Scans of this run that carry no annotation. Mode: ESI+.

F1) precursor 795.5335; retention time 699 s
> 25 %: m/z 675.490, 676.490, 735.516, 795.534
5–25 %: m/z 175.130, 294.281, 354.301, 358.235, 442.439, 527.000, 546.758, 653.512, 654.508, 675.370, 677.493, 736.516, 737.519, 738.537, 793.433, 793.496, 793.519
≤ 5 %: m/z 194.080, 355.292, 678.500, 735.362

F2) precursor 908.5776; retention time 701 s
> 25 %: m/z 538.256, 539.260, 566.248, 626.269, 904.569, 905.572
5–25 %: m/z 503.245, 504.248, 521.252, 522.259, 537.250, 540.264, 565.245, 567.252, 582.278, 607.254, 608.260, 625.266, 627.273, 886.559, 887.559, 903.564, 906.575
≤ 5 %: m/z 505.251, 581.275

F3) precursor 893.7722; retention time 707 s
> 25 %: m/z 539.372, 540.376, 893.772
5–25 %: m/z 541.372, 583.376, 615.403
≤ 5 %: m/z 533.367, 537.345

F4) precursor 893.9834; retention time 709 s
> 25 %: m/z 539.501, 540.502, 893.980
5–25 %: m/z 520.484, 533.499, 537.488, 541.499, 550.524, 561.505, 570.534, 591.545, 592.546, 593.557, 609.572, 610.561, 614.565, 615.552, 616.551, 621.607, 705.858, 890.005, 891.957
≤ 5 %: m/z 531.487, 542.498, 560.509, 583.510, 594.557, 612.578

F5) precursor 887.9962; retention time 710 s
> 25 %: m/z 591.545, 592.547, 609.563, 887.996
5–25 %: m/z 503.484, 531.494, 532.498, 548.505, 549.514, 550.518, 559.503, 560.506, 593.550, 608.555, 610.568, 869.974
≤ 5 %: m/z 515.491, 590.534

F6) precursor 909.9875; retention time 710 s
> 25 %: m/z 537.486, 538.495, 555.503, 581.493, 587.546, 631.557, 905.999, 909.987
5–25 %: m/z 511.491, 520.499, 539.506, 540.527, 556.508, 572.510, 582.498, 583.504, 606.570, 608.552, 609.547, 613.535, 614.538, 626.569, 627.564, 628.590, 632.560, 633.567, 904.992, 907.014

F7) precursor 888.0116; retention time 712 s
> 25 %: m/z 591.554, 592.558, 609.573, 888.012
5–25 %: m/z 531.503, 532.508, 548.513, 549.522, 550.526, 559.512, 560.515, 593.562, 608.565, 610.576, 869.988
≤ 5 %: m/z 503.494, 515.500, 607.557

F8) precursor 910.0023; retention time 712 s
> 25 %: m/z 537.493, 555.515, 581.503, 587.554, 631.566, 632.569, 910.001
5–25 %: m/z 511.501, 533.520, 538.497, 539.504, 556.521, 582.509, 588.558, 613.548, 614.549, 906.016, 907.031
≤ 5 %: m/z 514.487, 557.526, 566.523, 567.534, 571.517, 572.526, 573.528, 583.512, 631.657, 633.574

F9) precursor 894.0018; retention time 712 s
> 25 %: m/z 532.505, 533.508, 539.509, 550.525, 560.510, 591.555, 592.558, 593.560, 594.564, 609.570, 610.573, 611.580, 890.020, 891.019
5–25 %: m/z 503.501, 515.497, 531.502, 534.514, 537.495, 540.511, 549.516, 551.528, 561.520, 612.586, 873.008, 889.014, 892.025, 894.003

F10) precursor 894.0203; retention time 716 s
> 25 %: m/z 533.520, 539.523, 560.529, 561.532, 591.568, 592.572, 593.574, 609.588, 610.592, 611.594, 890.037, 891.041
5–25 %: m/z 515.504, 531.514, 532.518, 537.512, 538.500, 540.520, 549.533, 550.535, 551.541, 559.527, 594.578, 595.574, 612.600, 889.028, 892.041, 894.017

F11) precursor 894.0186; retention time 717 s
> 25 %: m/z 532.519, 533.522, 537.509, 539.521, 540.526, 550.538, 591.569, 592.570, 593.576, 610.588, 611.592, 872.018, 890.039, 891.044, 894.020
5–25 %: m/z 522.526, 531.516, 541.528, 549.537, 551.541, 559.528, 560.531, 561.534, 594.579, 609.585, 612.600, 873.032, 889.040

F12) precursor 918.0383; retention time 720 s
> 25 %: m/z 551.540, 552.547, 918.037
5–25 %: m/z 553.550, 554.554, 579.551, 607.553, 635.609, 639.600, 640.598, 830.985, 831.989
≤ 5 %: m/z 535.501, 537.515, 547.507, 548.507, 608.562, 638.600

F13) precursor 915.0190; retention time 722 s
> 25 %: m/z 551.526, 552.531
5–25 %: m/z 553.535, 579.530, 607.537, 635.584, 639.586, 640.588, 830.963
≤ 5 %: m/z 608.543, 831.965, 910.985

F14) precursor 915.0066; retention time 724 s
> 25 %: m/z 551.519, 552.525
5–25 %: m/z 553.530, 579.526, 607.534, 639.575, 640.577, 830.953, 831.958

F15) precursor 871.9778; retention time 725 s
> 25 %: m/z 533.501, 592.541, 593.549, 594.552, 871.976
5–25 %: m/z 534.503, 591.531, 595.556, 869.957

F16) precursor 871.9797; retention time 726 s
> 25 %: m/z 533.501, 592.543, 593.550, 594.555, 871.978
5–25 %: m/z 534.505, 591.536, 595.558, 869.962

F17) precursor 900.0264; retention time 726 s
> 25 %: m/z 460.442, 492.490, 503.479, 520.488, 521.494, 537.498, 538.509, 565.503, 566.513, 606.563, 607.533, 621.595, 625.555
5–25 %: m/z 505.455, 519.481, 533.498, 539.503, 547.518, 575.535, 581.543, 620.589, 622.599, 624.544, 661.605, 662.609, 816.953, 886.974, 900.020

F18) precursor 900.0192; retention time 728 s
> 25 %: m/z 460.434, 492.479, 505.462, 519.476, 520.485, 521.488, 537.494, 538.504, 565.505, 575.531, 606.565, 607.539, 625.554
5–25 %: m/z 489.446, 503.474, 515.483, 533.501, 547.522, 548.526, 566.510, 593.543, 621.589, 626.559, 636.582, 661.606, 885.966, 886.967, 900.027

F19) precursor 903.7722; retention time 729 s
> 25 %: m/z 519.358, 520.367, 606.421, 625.412, 903.771
5–25 %: m/z 459.321, 460.330, 461.335, 492.365, 493.365, 503.359, 505.341, 521.371, 533.377, 537.372, 538.379, 539.385, 547.389, 548.401, 565.373, 566.376, 575.396, 581.410, 607.413, 626.413, 635.435, 885.756, 886.760

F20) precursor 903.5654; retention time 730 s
> 25 %: m/z 460.227, 519.238, 520.246, 538.259, 565.246, 575.268, 607.255, 625.268, 903.565
5–25 %: m/z 473.234, 492.250, 493.254, 503.244, 505.223, 521.253, 522.254, 537.255, 539.259, 547.268, 566.248, 576.272, 581.276, 606.244, 606.285, 608.263, 626.270, 661.302, 886.558

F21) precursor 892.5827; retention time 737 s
> 25 %: m/z 549.247, 550.253, 591.258, 592.264, 609.271, 610.273, 611.277, 888.574, 889.575
5–25 %: m/z 503.239, 504.246, 522.256, 531.238, 532.243, 533.247, 539.243, 548.241, 551.256, 559.231, 560.234, 561.242, 593.267, 608.262, 612.278, 887.570, 890.579
≤ 5 %: m/z 577.243, 578.243

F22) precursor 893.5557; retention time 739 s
> 25 %: m/z 539.243, 540.247, 889.572, 893.556
5–25 %: m/z 532.240, 533.252, 550.256, 591.261, 592.264, 593.265, 609.269, 610.269, 611.277, 612.280, 890.583
≤ 5 %: m/z 538.239, 541.251, 559.231, 560.241, 615.259, 616.261, 888.581

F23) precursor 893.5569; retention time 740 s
> 25 %: m/z 539.242, 540.245, 893.556
5–25 %: m/z 541.246, 615.256
≤ 5 %: m/z 889.578

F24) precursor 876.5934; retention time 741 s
> 25 %: m/z 533.255, 534.258, 593.274, 594.279, 595.282, 872.578, 873.582
5–25 %: m/z 535.261, 592.269, 596.283, 871.576, 874.586

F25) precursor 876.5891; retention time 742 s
> 25 %: m/z 533.255, 534.259, 592.267, 593.273, 594.279, 595.282, 872.578, 873.579
5–25 %: m/z 535.261, 596.286, 871.579, 874.582
≤ 5 %: m/z 459.220

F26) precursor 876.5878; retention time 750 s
> 25 %: m/z 533.256, 534.258, 592.267, 593.273, 594.279, 595.285, 872.579, 873.580
5–25 %: m/z 520.245, 535.260, 596.284, 871.573, 874.584
≤ 5 %: m/z 461.226, 521.245, 562.250

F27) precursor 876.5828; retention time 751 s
> 25 %: m/z 534.257, 593.274, 594.280, 595.282, 872.578, 873.581
5–25 %: m/z 533.256, 535.261, 592.269, 871.574, 874.584

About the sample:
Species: Alcyonacea (coral)
MS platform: maXis 4G
Preparation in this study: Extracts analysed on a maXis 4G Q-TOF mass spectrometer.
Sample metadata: material: coral extract; method: maXis 4G, LC-MS/MS
Project: SIO coral
